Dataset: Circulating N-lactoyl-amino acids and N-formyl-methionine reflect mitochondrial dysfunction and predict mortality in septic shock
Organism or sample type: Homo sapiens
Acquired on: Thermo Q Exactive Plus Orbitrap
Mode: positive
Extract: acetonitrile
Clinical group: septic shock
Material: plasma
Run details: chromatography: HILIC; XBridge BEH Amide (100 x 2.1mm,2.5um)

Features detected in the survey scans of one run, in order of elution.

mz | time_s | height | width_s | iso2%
773.498 | 350 | 9.8e5 | 10 | -
884.023 | 350 | 8.8e5 | 13 | -
797.459 | 350 | 8.5e5 | 9 | -
949.987 | 350 | 8.4e5 | 13 | -
433.035 | 350 | 8.2e5 | 34 | -
527.991 | 350 | 7.8e5 | 15 | -
351.019 | 350 | 7.1e5 | 7 | -
515.047 | 350 | 6.5e5 | 17 | -
78.107 | 350 | 5.5e5 | 8 | -
961.466 | 350 | 5.1e5 | 8 | -
937.503 | 350 | 5.0e5 | 13 | -
843.520 | 350 | 4.8e5 | 10 | -
87.218 | 350 | 4.4e5 | 18 | -
350.972 | 350 | 4.1e5 | 8 | -
597.512 | 350 | 3.9e5 | 13 | -
434.984 | 350 | 3.3e5 | 33 | -
108.249 | 350 | 2.7e5 | 33 | -
688.959 | 350 | 1.9e5 | 11 | -
186.984 | 351 | 8.4e5 | 20 | -
229.155 | 351 | 7.9e5 | 5 | -
269.022 | 351 | 7.8e5 | 30 | -
365.105 | 351 | 7.6e5 | 5 | -
105.004 | 351 | 6.8e5 | 31 | -
269.048 | 351 | 5.2e5 | 11 | -
268.847 | 351 | 4.9e5 | 13 | -
251.137 | 351 | 3.7e5 | 9 | -
187.023 | 351 | 3.5e5 | 29 | -
474.000 | 351 | 2.8e5 | 10 | -
442.950 | 351 | 1.9e5 | 9 | -
803.021 | 352 | 2.3e5 | 13 | -
540.991 | 354 | 1.0e6 | 6 | -
523.097 | 354 | 1.0e6 | 3 | -
499.989 | 354 | 9.5e5 | 5 | -
207.014 | 354 | 8.6e5 | 6 | -
622.996 | 354 | 7.2e5 | 5 | -
459.031 | 354 | 6.7e5 | 6 | -
552.971 | 354 | 6.2e5 | 5 | -
105.000 | 354 | 5.6e5 | 9 | -
371.020 | 354 | 5.5e5 | 7 | -
488.009 | 354 | 5.5e5 | 7 | -
769.106 | 354 | 5.3e5 | 5 | -
929.067 | 354 | 5.1e5 | 8 | -
675.975 | 354 | 4.5e5 | 6 | -
582.494 | 354 | 3.9e5 | 5 | -
271.421 | 354 | 3.7e5 | 11 | -
289.017 | 354 | 3.2e5 | 5 | -
105.581 | 354 | 3.0e5 | 10 | -
104.408 | 354 | 2.9e5 | 25 | -
664.496 | 354 | 2.2e5 | 6 | -
847.064 | 355 | 1.0e6 | 6 | -
652.015 | 355 | 9.6e5 | 6 | -
605.100 | 355 | 8.6e5 | 5 | -
789.022 | 355 | 8.2e5 | 6 | -
90.977 | 355 | 8.1e5 | 29 | -
663.995 | 355 | 8.1e5 | 9 | -
377.028 | 355 | 7.7e5 | 5 | -
745.997 | 355 | 7.6e5 | 5 | -
593.973 | 355 | 6.8e5 | 6 | -
693.017 | 355 | 6.7e5 | 5 | -
734.018 | 355 | 6.6e5 | 5 | -
511.970 | 355 | 6.3e5 | 5 | -
253.015 | 355 | 5.5e5 | 6 | -
634.974 | 355 | 5.1e5 | 6 | -
716.978 | 355 | 4.7e5 | 5 | -
839.983 | 355 | 4.6e5 | 6 | -
603.034 | 355 | 3.9e5 | 6 | -
400.989 | 355 | 3.6e5 | 5 | -
640.033 | 355 | 3.5e5 | 5 | -
798.979 | 355 | 3.4e5 | 5 | -
101.071 | 355 | 3.1e5 | 5 | -
84.556 | 356 | 3.9e5 | 11 | -
110.071 | 356 | 3.7e5 | 13 | -
364.047 | 357 | 1.0e6 | 9 | -
128.948 | 357 | 9.0e5 | 21 | -
528.053 | 357 | 7.0e5 | 10 | -
446.050 | 357 | 6.5e5 | 6 | -
610.056 | 357 | 5.3e5 | 8 | -
879.964 | 357 | 3.3e5 | 6 | -
360.946 | 357 | 2.5e5 | 28 | -
481.036 | 358 | 1.0e6 | 7 | -
340.991 | 358 | 9.2e5 | 6 | -
314.020 | 358 | 7.9e5 | 7 | -
551.003 | 358 | 4.4e5 | 6 | -
562.984 | 358 | 3.4e5 | 5 | -
152.020 | 358 | 3.0e5 | 7 | -
931.943 | 359 | 9.1e5 | 10 | -
257.009 | 359 | 7.5e5 | 7 | -
422.994 | 359 | 6.3e5 | 6 | -
232.017 | 359 | 5.2e5 | 7 | -
645.041 | 359 | 5.0e5 | 6 | -
560.029 | 359 | 3.1e5 | 5 | -
444.985 | 359 | 2.8e5 | 17 | -
908.985 | 359 | 2.8e5 | 17 | -
751.006 | 359 | 2.6e5 | 5 | -
874.403 | 359 | 2.1e5 | 13 | -
104.920 | 359 | 1.9e5 | 29 | -
341.031 | 361 | 8.0e5 | 6 | -
259.028 | 361 | 7.9e5 | 6 | -
155.043 | 361 | 7.1e5 | 8 | -
133.061 | 361 | 6.2e5 | 6 | -
296.066 | 361 | 4.6e5 | 5 | -
423.033 | 361 | 4.2e5 | 8 | -
128.947 | 361 | 4.0e5 | 23 | -
187.082 | 361 | 3.9e5 | 25 | -
378.921 | 361 | 3.8e5 | 10 | -
587.000 | 361 | 3.5e5 | 10 | -
187.012 | 361 | 3.0e5 | 22 | -
128.904 | 361 | 2.3e5 | 20 | -
165.063 | 361 | 2.2e5 | 26 | -
266.611 | 361 | 2.1e5 | 8 | -
337.981 | 361 | 2.0e5 | 7 | -
168.099 | 362 | 1.0e6 | 5 | -
250.102 | 362 | 5.7e5 | 7 | -
768.439 | 362 | 4.8e5 | 21 | -
278.944 | 362 | 3.7e5 | 13 | -
212.973 | 362 | 3.6e5 | 36 | -
399.927 | 362 | 2.8e5 | 16 | -
269.052 | 362 | 2.7e5 | 20 | -
518.966 | 363 | 9.1e5 | 29 | -
128.957 | 363 | 9.1e5 | 23 | -
779.917 | 363 | 6.8e5 | 21 | -
239.014 | 363 | 5.5e5 | 6 | -
943.924 | 363 | 5.3e5 | 21 | -
268.970 | 363 | 4.9e5 | 6 | -
269.048 | 363 | 3.5e5 | 16 | -
551.952 | 363 | 3.4e5 | 13 | -
474.000 | 363 | 3.4e5 | 17 | -
187.025 | 363 | 2.5e5 | 25 | -
520.945 | 363 | 2.3e5 | 8 | -
313.143 | 363 | 2.0e5 | 15 | -
87.977 | 364 | 1.0e6 | 36 | -
697.915 | 364 | 9.0e5 | 17 | -
105.029 | 364 | 7.6e5 | 8 | -
586.891 | 364 | 7.2e5 | 11 | -
563.933 | 364 | 5.2e5 | 33 | -
686.436 | 364 | 5.0e5 | 22 | -
844.880 | 364 | 3.0e5 | 9 | -
926.883 | 364 | 2.3e5 | 9 | -
377.946 | 364 | 2.2e5 | 16 | -
168.946 | 365 | 1.0e6 | 13 | -
668.893 | 365 | 9.6e5 | 11 | -
738.916 | 365 | 9.3e5 | 15 | -
228.992 | 365 | 7.3e5 | 29 | -
533.909 | 365 | 7.3e5 | 11 | -
520.919 | 365 | 7.0e5 | 22 | -
274.910 | 365 | 6.1e5 | 10 | -
820.920 | 365 | 5.9e5 | 18 | -
914.903 | 365 | 5.9e5 | 13 | -
627.892 | 365 | 5.1e5 | 10 | -
791.897 | 365 | 5.1e5 | 14 | -
709.894 | 365 | 4.7e5 | 7 | -
522.430 | 365 | 3.9e5 | 22 | -
955.903 | 365 | 3.9e5 | 9 | -
684.925 | 365 | 3.5e5 | 28 | -
422.885 | 365 | 3.4e5 | 11 | -
698.416 | 365 | 3.3e5 | 14 | -
739.417 | 365 | 2.9e5 | 16 | -
318.900 | 365 | 2.7e5 | 11 | -
750.896 | 366 | 9.7e5 | 14 | -
384.072 | 366 | 9.5e5 | 6 | -
832.900 | 366 | 9.5e5 | 20 | -
214.006 | 366 | 9.4e5 | 5 | -
861.921 | 366 | 8.0e5 | 16 | -
176.103 | 366 | 7.1e5 | 5 | -
302.070 | 366 | 6.8e5 | 6 | -
902.922 | 366 | 6.2e5 | 20 | -
727.437 | 366 | 5.2e5 | 29 | -
645.434 | 366 | 5.1e5 | 18 | -
646.912 | 366 | 4.9e5 | 24 | -
563.431 | 366 | 3.6e5 | 21 | -
996.904 | 366 | 3.5e5 | 13 | -
466.076 | 366 | 3.1e5 | 5 | -
159.076 | 366 | 3.0e5 | 5 | -
564.909 | 366 | 2.9e5 | 22 | -
788.935 | 366 | 2.6e5 | 20 | -
268.953 | 366 | 2.5e5 | 13 | -
378.012 | 366 | 2.4e5 | 5 | -
264.119 | 367 | 8.3e5 | 5 | -
182.115 | 367 | 5.7e5 | 5 | -
984.926 | 367 | 4.5e5 | 18 | -
268.848 | 367 | 4.1e5 | 7 | -
186.976 | 367 | 2.6e5 | 18 | -
169.980 | 367 | 2.6e5 | 29 | -
768.939 | 367 | 2.4e5 | 15 | -
885.022 | 367 | 1.6e5 | 11 | -
551.451 | 369 | 8.9e5 | 17 | -
376.967 | 369 | 7.7e5 | 36 | -
809.440 | 369 | 6.3e5 | 22 | -
78.106 | 369 | 6.2e5 | 11 | -
457.467 | 369 | 4.7e5 | 13 | -
469.448 | 369 | 4.7e5 | 31 | -
850.442 | 369 | 4.6e5 | 23 | -
624.929 | 369 | 4.5e5 | 25 | -
542.927 | 369 | 4.4e5 | 20 | -
884.522 | 369 | 4.3e5 | 11 | -
891.443 | 369 | 4.1e5 | 28 | -
944.426 | 369 | 3.7e5 | 14 | -
870.937 | 369 | 3.1e5 | 15 | -
780.419 | 369 | 3.0e5 | 26 | -
459.921 | 369 | 1.6e5 | 8 | -
602.922 | 370 | 5.1e5 | 25 | -
756.458 | 371 | 8.4e5 | 33 | -
920.465 | 371 | 7.8e5 | 9 | -
838.462 | 371 | 7.2e5 | 16 | -
908.483 | 371 | 6.8e5 | 7 | -
966.023 | 371 | 3.9e5 | 14 | -
973.445 | 371 | 3.4e5 | 20 | -
937.003 | 372 | 1.0e6 | 8 | -
814.501 | 372 | 1.0e6 | 9 | -
715.457 | 372 | 9.3e5 | 23 | -
104.956 | 372 | 8.1e5 | 10 | -
845.024 | 372 | 7.8e5 | 9 | -
879.462 | 372 | 7.0e5 | 9 | -
268.852 | 372 | 6.5e5 | 10 | -
949.484 | 372 | 6.4e5 | 9 | -
896.503 | 372 | 5.4e5 | 9 | -
104.981 | 372 | 5.3e5 | 11 | -
732.998 | 372 | 4.9e5 | 10 | -
556.008 | 372 | 4.8e5 | 6 | -
105.005 | 372 | 4.8e5 | 9 | -
810.916 | 372 | 4.4e5 | 25 | -
664.997 | 372 | 4.3e5 | 7 | -
186.911 | 372 | 4.1e5 | 21 | -
333.956 | 372 | 4.1e5 | 23 | -
226.976 | 372 | 3.8e5 | 24 | -
925.523 | 372 | 3.7e5 | 6 | -
543.981 | 372 | 3.0e5 | 8 | -
476.962 | 372 | 3.0e5 | 9 | -
255.986 | 372 | 2.9e5 | 15 | -
269.987 | 372 | 2.6e5 | 33 | -
920.965 | 372 | 2.5e5 | 25 | -
442.950 | 372 | 2.4e5 | 9 | -
308.990 | 372 | 2.3e5 | 11 | -
681.941 | 372 | 2.1e5 | 8 | -
745.654 | 372 | 2.0e5 | 8 | -
415.960 | 372 | 2.0e5 | 20 | -
606.956 | 372 | 2.0e5 | 13 | -
80.769 | 372 | 1.6e5 | 14 | -
81.331 | 372 | 1.6e5 | 6 | -
645.936 | 373 | 8.0e5 | 21 | -
867.482 | 373 | 7.6e5 | 9 | -
510.449 | 373 | 7.3e5 | 23 | -
78.107 | 373 | 7.0e5 | 6 | -
84.556 | 373 | 5.9e5 | 9 | -
582.994 | 373 | 5.0e5 | 11 | -
950.961 | 373 | 4.2e5 | 22 | -
555.000 | 373 | 3.1e5 | 15 | -
824.970 | 373 | 2.9e5 | 18 | -
185.609 | 373 | 1.9e5 | 9 | -
156.042 | 373 | 1.8e5 | 7 | -
75.556 | 373 | 1.8e5 | 9 | -
972.945 | 374 | 1.0e6 | 18 | -
786.954 | 374 | 1.0e6 | 22 | -
633.454 | 374 | 9.3e5 | 18 | -
763.022 | 374 | 9.1e5 | 10 | -
268.975 | 374 | 8.9e5 | 33 | -
432.980 | 374 | 7.4e5 | 8 | -
187.007 | 374 | 6.4e5 | 10 | -
742.967 | 374 | 6.4e5 | 18 | -
978.004 | 374 | 6.2e5 | 9 | -
514.967 | 374 | 5.3e5 | 9 | -
843.520 | 374 | 5.0e5 | 11 | -
292.943 | 374 | 4.7e5 | 33 | -
87.218 | 374 | 4.5e5 | 6 | -
786.984 | 374 | 4.0e5 | 32 | -
444.985 | 374 | 3.6e5 | 10 | -
436.012 | 374 | 3.5e5 | 9 | -
93.667 | 374 | 3.4e5 | 7 | -
266.609 | 374 | 3.3e5 | 6 | -
903.423 | 374 | 3.2e5 | 17 | -
354.009 | 374 | 3.0e5 | 33 | -
253.974 | 374 | 2.9e5 | 7 | -
978.506 | 374 | 2.9e5 | 9 | -
87.749 | 374 | 2.6e5 | 33 | -
651.496 | 374 | 2.3e5 | 5 | -
73.551 | 374 | 1.5e5 | 13 | -
128.949 | 375 | 1.0e6 | 36 | -
492.907 | 375 | 8.4e5 | 5 | -
105.028 | 375 | 8.3e5 | 14 | -
269.147 | 375 | 6.6e5 | 24 | -
427.945 | 375 | 6.4e5 | 10 | -
294.938 | 375 | 5.1e5 | 7 | -
728.914 | 375 | 5.1e5 | 18 | -
187.082 | 375 | 4.7e5 | 9 | -
873.902 | 375 | 4.4e5 | 21 | -
271.419 | 375 | 3.4e5 | 22 | -
706.932 | 375 | 3.2e5 | 18 | -
71.657 | 375 | 2.5e5 | 15 | -
463.887 | 375 | 2.4e5 | 8 | -
129.003 | 375 | 2.3e5 | 21 | -
616.414 | 375 | 2.1e5 | 15 | -
80.948 | 375 | 1.3e5 | 9 | -
438.916 | 377 | 7.9e5 | 20 | -
504.888 | 377 | 7.2e5 | 5 | -
460.924 | 377 | 5.1e5 | 18 | -
356.913 | 377 | 4.8e5 | 9 | -
285.055 | 377 | 4.0e5 | 5 | -
106.971 | 377 | 3.6e5 | 22 | -
482.906 | 377 | 3.2e5 | 21 | -
140.068 | 378 | 7.8e5 | 5 | -
225.034 | 378 | 7.5e5 | 5 | -
318.900 | 378 | 7.4e5 | 5 | -
545.019 | 378 | 6.0e5 | 5 | -
340.882 | 378 | 5.3e5 | 12 | -
370.999 | 378 | 2.1e5 | 7 | -
392.981 | 378 | 1.3e5 | 6 | -
441.034 | 379 | 8.4e5 | 6 | -
503.009 | 379 | 5.1e5 | 6 | -
173.128 | 379 | 3.1e5 | 7 | -
152.032 | 379 | 2.8e5 | 6 | -
165.063 | 379 | 1.4e5 | 8 | -
247.004 | 379 | 1.0e5 | 6 | -
717.055 | 380 | 9.5e5 | 6 | 39
176.103 | 380 | 7.3e5 | 6 | -
739.036 | 380 | 6.3e5 | 5 | 32
353.023 | 380 | 3.4e5 | 6 | -
375.005 | 380 | 3.2e5 | 6 | -
165.051 | 380 | 3.1e5 | 19 | -
285.069 | 380 | 2.3e5 | 5 | -
779.029 | 380 | 2.2e5 | 6 | -
120.066 | 380 | 2.0e5 | 6 | -
396.987 | 380 | 1.9e5 | 6 | -
271.090 | 380 | 1.7e5 | 5 | -
148.060 | 380 | 1.7e5 | 5 | -
78.765 | 380 | 1.7e5 | 5 | -
229.050 | 380 | 1.5e5 | 6 | -
203.103 | 380 | 1.4e5 | 5 | -
211.069 | 380 | 1.2e5 | 3 | -
845.000 | 380 | 9.2e4 | 6 | -
142.035 | 380 | 8.9e4 | 5 | -
360.150 | 380 | 6.5e4 | 7 | -
329.005 | 380 | 5.6e4 | 7 | -
155.043 | 381 | 5.2e5 | 6 | -
159.113 | 381 | 3.3e5 | 6 | -
189.087 | 381 | 3.1e5 | 5 | -
109.060 | 381 | 2.6e5 | 11 | -
227.064 | 381 | 2.3e5 | 5 | -
334.050 | 381 | 2.2e5 | 5 | -
263.056 | 381 | 1.8e5 | 6 | -
102.055 | 381 | 1.7e5 | 15 | -
259.061 | 381 | 1.5e5 | 5 | -
261.077 | 381 | 1.4e5 | 5 | -
289.071 | 381 | 1.3e5 | 12 | -
367.991 | 381 | 1.3e5 | 6 | -
288.119 | 381 | 1.3e5 | 6 | -
231.066 | 381 | 1.2e5 | 6 | -
81.045 | 381 | 1.2e5 | 20 | -
263.087 | 381 | 1.0e5 | 7 | -
288.087 | 381 | 9.8e4 | 13 | -
696.990 | 381 | 7.9e4 | 5 | -
251.100 | 381 | 7.6e4 | 14 | -
124.024 | 381 | 7.3e4 | 6 | -
379.150 | 382 | 2.4e5 | 5 | -
263.124 | 382 | 2.0e5 | 8 | -
185.032 | 382 | 1.6e5 | 7 | -
214.059 | 382 | 1.1e5 | 7 | -
386.124 | 382 | 1.1e5 | 13 | -
330.098 | 382 | 1.0e5 | 7 | -
112.087 | 382 | 6.9e4 | 15 | -
274.910 | 384 | 8.5e5 | 8 | -
318.900 | 384 | 4.1e5 | 8 | -
157.074 | 384 | 3.2e5 | 14 | -
296.918 | 384 | 3.0e5 | 8 | -
78.956 | 384 | 1.7e5 | 13 | -
128.950 | 384 | 1.5e5 | 6 | -
93.045 | 384 | 1.1e5 | 14 | -
400.903 | 384 | 5.9e4 | 7 | -
548.865 | 384 | 5.8e4 | 7 | -
111.068 | 384 | 4.8e4 | 8 | -
508.846 | 384 | 4.6e4 | 6 | -
340.882 | 385 | 3.0e5 | 8 | -
129.139 | 385 | 1.4e5 | 10 | -
380.875 | 385 | 1.4e5 | 7 | -
424.864 | 385 | 9.8e4 | 7 | -
486.864 | 385 | 8.1e4 | 7 | -
464.883 | 385 | 7.4e4 | 7 | -
252.928 | 385 | 6.9e4 | 7 | -
306.166 | 385 | 4.7e4 | 6 | -
486.839 | 385 | 4.4e4 | 7 | -
171.169 | 386 | 8.2e5 | 20 | -
257.074 | 386 | 7.9e5 | 6 | -
279.056 | 386 | 3.3e5 | 6 | -
257.062 | 386 | 2.0e5 | 6 | -
156.082 | 386 | 1.6e5 | 12 | -
301.038 | 386 | 1.5e5 | 6 | -
446.846 | 386 | 1.1e5 | 7 | -
279.044 | 386 | 9.8e4 | 6 | -
250.892 | 386 | 8.8e4 | 8 | -
323.020 | 386 | 7.1e4 | 6 | -
349.172 | 386 | 5.6e4 | 5 | -
309.986 | 386 | 5.1e4 | 5 | -
147.113 | 387 | 4.2e5 | 23 | -
162.112 | 387 | 3.8e5 | 24 | -
349.110 | 387 | 3.2e5 | 5 | -
359.124 | 387 | 2.5e5 | 11 | -
156.071 | 387 | 2.0e5 | 13 | -
399.127 | 387 | 1.6e5 | 8 | -
430.161 | 387 | 1.5e5 | 13 | -
95.060 | 387 | 1.5e5 | 14 | -
191.066 | 387 | 1.5e5 | 8 | -
